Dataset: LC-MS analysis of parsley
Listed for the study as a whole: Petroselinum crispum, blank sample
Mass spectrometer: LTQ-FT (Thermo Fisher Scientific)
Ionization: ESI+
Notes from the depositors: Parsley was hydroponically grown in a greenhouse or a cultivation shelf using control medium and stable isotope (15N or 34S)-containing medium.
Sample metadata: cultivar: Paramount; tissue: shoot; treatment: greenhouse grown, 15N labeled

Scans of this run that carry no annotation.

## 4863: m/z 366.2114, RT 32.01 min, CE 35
mz,intensity
158.9343,154
187.0375,241
204.0678,106
227.1238,365
294.6960,86
330.1883,106
331.1280,91
348.1758,999
349.2361,201
357.0673,152

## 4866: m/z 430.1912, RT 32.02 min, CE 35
mz,intensity
162.9679,63
236.8829,52
302.8840,47
319.9468,79
320.7317,661
338.7994,999
394.3085,32
411.2203,74
412.1749,88
412.9392,65

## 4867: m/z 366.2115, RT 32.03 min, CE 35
mz,intensity
140.8344,45
186.9179,122
204.0974,57
226.9787,153
300.3158,55
322.0964,158
323.2372,62
331.3144,49
348.1664,999
349.0815,71

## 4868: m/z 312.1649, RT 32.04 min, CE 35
mz,intensity
114.9319,371
132.8834,999
180.0541,46
181.1088,69
266.2701,114
267.1363,78
271.0267,49
294.1741,645
295.0560,524
303.0995,135

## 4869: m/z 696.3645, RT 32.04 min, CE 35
mz,intensity
327.2469,999

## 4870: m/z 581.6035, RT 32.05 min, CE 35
mz,intensity
405.2841,219
419.1531,254
445.4766,118
449.1415,245
451.1904,126
465.0080,126
483.1964,183
500.5411,188
562.5549,130
563.2086,999

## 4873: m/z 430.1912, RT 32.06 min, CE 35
mz,intensity
162.9360,88
223.0576,38
236.7738,50
321.0502,449
338.0962,91
338.8774,999
356.1189,38
385.1678,40
411.3792,101
412.2810,124

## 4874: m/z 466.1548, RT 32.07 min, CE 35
mz,intensity
155.1472,104
181.9309,57
276.0779,43
286.0769,57
294.9644,224
305.2157,999
332.9560,55
334.1480,63
368.1376,46
448.2948,103

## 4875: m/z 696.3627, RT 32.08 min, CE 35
mz,intensity
327.2332,999

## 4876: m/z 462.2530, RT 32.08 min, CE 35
mz,intensity
283.1935,999
444.2629,43
445.1024,40

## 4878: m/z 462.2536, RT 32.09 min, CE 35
mz,intensity
283.1914,999
444.6652,68

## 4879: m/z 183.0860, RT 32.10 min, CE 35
mz,intensity
68.9851,33
110.9286,36
129.0184,89
142.0045,65
146.9578,559
164.9529,999

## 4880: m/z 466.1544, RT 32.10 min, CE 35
mz,intensity
258.7945,91
294.8359,130
305.2670,999
316.2257,31
333.9800,37
448.3507,31

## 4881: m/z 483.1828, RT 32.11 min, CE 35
mz,intensity
303.1265,110
319.2296,183
320.3251,149
321.2476,731
349.1846,92
353.0587,169
401.2966,164
438.6987,90
464.3755,211
465.1947,999

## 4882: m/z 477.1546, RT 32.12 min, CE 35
mz,intensity
193.0041,224
283.2268,595
301.3014,210
311.2388,173
406.2500,330
419.1947,571
423.0944,343
424.0479,244
433.3115,275
459.2185,999

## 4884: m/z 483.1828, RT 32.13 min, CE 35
mz,intensity
285.1368,90
321.1974,941
333.9328,114
353.0443,134
392.1102,135
393.0309,114
420.8736,171
429.2408,132
447.1342,319
465.2189,999

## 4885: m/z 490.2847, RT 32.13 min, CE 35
mz,intensity
283.1453,999

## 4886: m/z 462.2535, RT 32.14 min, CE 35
mz,intensity
283.1530,793
284.2206,999
301.1132,35
329.1744,137
445.1287,66
445.9422,78

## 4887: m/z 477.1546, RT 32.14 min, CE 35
mz,intensity
283.2400,999
284.2271,331
329.1608,175
347.1638,207
406.2968,377
419.2154,644
423.1515,184
424.3185,173
441.2052,266
459.2885,631

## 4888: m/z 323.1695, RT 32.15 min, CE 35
mz,intensity
161.0162,165
191.1036,100
203.1446,76
263.0248,185
268.1632,194
287.1098,162
305.0612,999
306.2440,75
308.3273,91
313.9058,94

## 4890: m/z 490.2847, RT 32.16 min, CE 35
mz,intensity
177.0474,34
283.1584,999

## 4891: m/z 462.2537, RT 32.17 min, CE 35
mz,intensity
283.1170,749
284.1332,999
329.1785,117
445.1559,53
446.0792,59

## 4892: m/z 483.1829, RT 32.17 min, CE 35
mz,intensity
223.9186,133
320.2830,172
321.2796,859
322.2010,999
366.1733,124
408.3190,174
414.4421,205
422.2436,125
466.3084,837
470.8089,122

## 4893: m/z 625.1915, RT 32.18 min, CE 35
mz,intensity
211.0078,105
282.9023,38
301.0773,754
463.0597,999
607.3087,44

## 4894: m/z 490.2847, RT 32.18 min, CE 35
mz,intensity
177.0844,33
283.1611,753
284.2311,999
305.1751,36
329.1343,49

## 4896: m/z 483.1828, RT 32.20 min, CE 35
mz,intensity
277.2708,116
319.9430,100
321.1947,697
322.2166,999
417.4665,115
422.3830,231
438.5239,177
448.1165,245
456.4727,100
466.2620,302

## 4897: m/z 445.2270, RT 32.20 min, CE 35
mz,intensity
165.0060,58
215.0135,62
229.1093,91
245.1367,126
283.2259,999
311.2930,45
383.1441,46
385.2752,62
401.2594,136
427.2299,644

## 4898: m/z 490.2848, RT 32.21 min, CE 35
mz,intensity
283.1307,673
284.1331,999
305.2189,37

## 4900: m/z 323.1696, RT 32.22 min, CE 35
mz,intensity
161.0904,160
191.1632,99
263.0533,150
268.1483,118
277.1250,111
279.0887,156
286.8406,92
295.0580,83
305.2097,999
316.6924,98

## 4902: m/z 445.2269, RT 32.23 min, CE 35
mz,intensity
165.1838,51
182.8672,71
245.2354,112
268.9056,58
283.0804,999
381.0800,94
399.1053,126
401.1499,147
409.3098,103
427.2115,422

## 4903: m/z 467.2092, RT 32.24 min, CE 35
mz,intensity
305.1700,999
306.2580,86

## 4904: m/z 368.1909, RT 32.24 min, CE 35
mz,intensity
203.1299,97
207.0665,338
281.2434,128
309.3196,115
311.2436,91
325.1804,113
327.2695,131
339.1802,102
351.2214,999
360.0433,137

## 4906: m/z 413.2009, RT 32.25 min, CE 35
mz,intensity
232.9958,96
251.1385,488
283.1111,467
291.0846,132
311.1332,161
323.0978,241
341.1176,86
393.1270,84
395.2169,999
404.4365,87

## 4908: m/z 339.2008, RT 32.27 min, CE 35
mz,intensity
123.1003,115
140.9515,134
158.9851,911
176.9251,755
293.0838,124
295.0989,170
303.2572,240
307.2135,181
311.0442,108
321.1434,999

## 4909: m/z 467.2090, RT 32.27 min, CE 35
mz,intensity
305.1899,999
306.2877,81

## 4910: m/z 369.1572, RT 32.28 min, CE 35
mz,intensity
203.0522,233
207.0421,496
311.2079,237
323.1578,181
325.1968,215
327.1572,552
333.0078,161
340.3342,191
351.0769,999
352.0562,192

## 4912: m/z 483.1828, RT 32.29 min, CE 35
mz,intensity
305.1907,353
309.0891,783
321.1384,306
322.3694,395
323.2088,854
379.1747,304
409.1272,368
439.2409,237
441.2194,712
467.0836,999

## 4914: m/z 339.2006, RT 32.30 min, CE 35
mz,intensity
123.0950,61
141.0472,59
159.0019,436
177.0455,459
249.1617,57
293.0238,118
295.1669,95
303.0449,91
307.2074,150
321.0813,999

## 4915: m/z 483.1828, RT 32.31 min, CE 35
mz,intensity
305.1084,305
309.0793,935
322.1975,907
323.1246,927
379.2197,248
381.2809,132
409.1011,620
441.2844,643
449.0620,311
467.1109,999

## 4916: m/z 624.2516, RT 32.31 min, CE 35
mz,intensity
233.0356,733
283.2032,185
300.1269,216
394.9543,249
462.0681,424
569.4510,175
570.1973,200
570.8983,999
588.4374,828
589.0677,231

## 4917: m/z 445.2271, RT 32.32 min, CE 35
mz,intensity
173.2224,133
238.9562,999
275.2599,139
284.1322,330
296.1143,285
411.2345,294
427.7013,208
428.4087,282
436.8355,149
437.6915,434

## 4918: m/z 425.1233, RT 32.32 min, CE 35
mz,intensity
245.0827,111
263.2841,83
295.1790,86
303.1433,176
317.0991,101
378.7271,115
401.8065,84
405.9546,120
407.0937,999
415.4992,119

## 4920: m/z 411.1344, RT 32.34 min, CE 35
mz,intensity
177.0582,55
263.0758,153
281.0047,999
392.1735,124
393.2410,125

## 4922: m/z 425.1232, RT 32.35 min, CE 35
mz,intensity
263.0497,156
277.0898,142
303.1368,248
317.1298,103
349.7509,134
359.1069,95
381.2812,154
388.0652,105
406.1613,172
407.1894,999

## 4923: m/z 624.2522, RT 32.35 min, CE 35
mz,intensity
233.0493,892
251.1987,192
283.1656,266
300.1437,188
395.2635,97
462.1274,300
553.2426,95
570.5839,999
588.4250,658
589.0770,400

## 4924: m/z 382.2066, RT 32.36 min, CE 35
mz,intensity
187.0358,118
231.0943,713
238.0877,144
300.0604,492
323.0489,230
323.7923,268
327.1000,343
335.8056,193
353.1776,209
364.2295,999

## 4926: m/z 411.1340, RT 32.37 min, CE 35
mz,intensity
177.0039,54
262.9176,135
281.0140,999
392.1701,80
393.2015,110

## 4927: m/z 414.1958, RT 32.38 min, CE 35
mz,intensity
166.0305,216
276.0957,261
283.9971,999
301.0689,201
333.3745,310
353.1047,516
395.3473,243
396.2477,297
397.2921,202
404.9499,904

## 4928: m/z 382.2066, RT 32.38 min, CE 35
mz,intensity
185.9950,301
323.1671,320
336.3041,404
337.1855,303
338.0567,999
340.1766,484
355.2568,467
364.3794,753
365.2556,395
373.3859,514

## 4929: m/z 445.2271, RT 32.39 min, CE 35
mz,intensity
215.0676,358
238.8188,501
266.9017,276
283.0676,425
284.2397,779
323.9567,299
397.2203,684
398.0588,380
400.2666,999
428.1956,600

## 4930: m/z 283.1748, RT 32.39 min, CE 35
mz,intensity
89.0347,499
132.9783,999
176.9538,746
195.1411,212
220.9984,90
239.2543,141
247.3116,37
265.0925,213

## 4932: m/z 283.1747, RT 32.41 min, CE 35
mz,intensity
88.9717,478
133.0372,999
151.1078,42
177.0522,844
195.0803,200
221.0760,84
239.0892,172
247.2023,39
265.1234,183

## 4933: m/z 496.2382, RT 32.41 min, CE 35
mz,intensity
329.1400,176
330.3489,190
334.1170,999
347.9826,394
365.3069,333
366.0833,219
446.6785,179
460.0525,210
478.1056,993
486.8680,230

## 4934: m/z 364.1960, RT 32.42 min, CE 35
mz,intensity
159.0781,390
202.1084,698
233.1249,774
298.0671,424
302.1200,724
303.3334,456
318.2499,370
320.2112,340
328.1521,611
346.0602,999

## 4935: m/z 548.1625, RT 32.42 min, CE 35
mz,intensity
173.0369,71
215.0844,157
318.8991,421
335.9799,94
336.7673,564
385.2976,94
494.8177,187
512.0704,865
512.8587,999
529.4619,101

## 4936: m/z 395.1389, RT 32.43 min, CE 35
mz,intensity
247.0564,999
265.1052,160
319.1160,35
377.3358,41

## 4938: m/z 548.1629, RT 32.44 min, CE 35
mz,intensity
215.0280,235
318.8231,444
336.3380,507
337.0526,260
385.2450,133
494.9124,291
511.4567,172
512.2189,999
512.9037,971
529.5350,118

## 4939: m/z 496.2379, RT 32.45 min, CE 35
mz,intensity
330.1753,203
331.7642,212
334.2000,554
347.2616,198
348.2590,144
365.4026,184
366.1607,380
458.6813,204
478.1817,999
486.9420,203

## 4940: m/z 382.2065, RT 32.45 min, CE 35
mz,intensity
213.1440,297
274.2694,298
289.3627,401
299.6918,326
312.0612,298
316.8185,402
340.1062,688
366.3177,999
374.8146,341
377.9562,585

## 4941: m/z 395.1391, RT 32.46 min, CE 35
mz,intensity
247.0376,999
265.1099,185
319.0979,44
377.2116,58
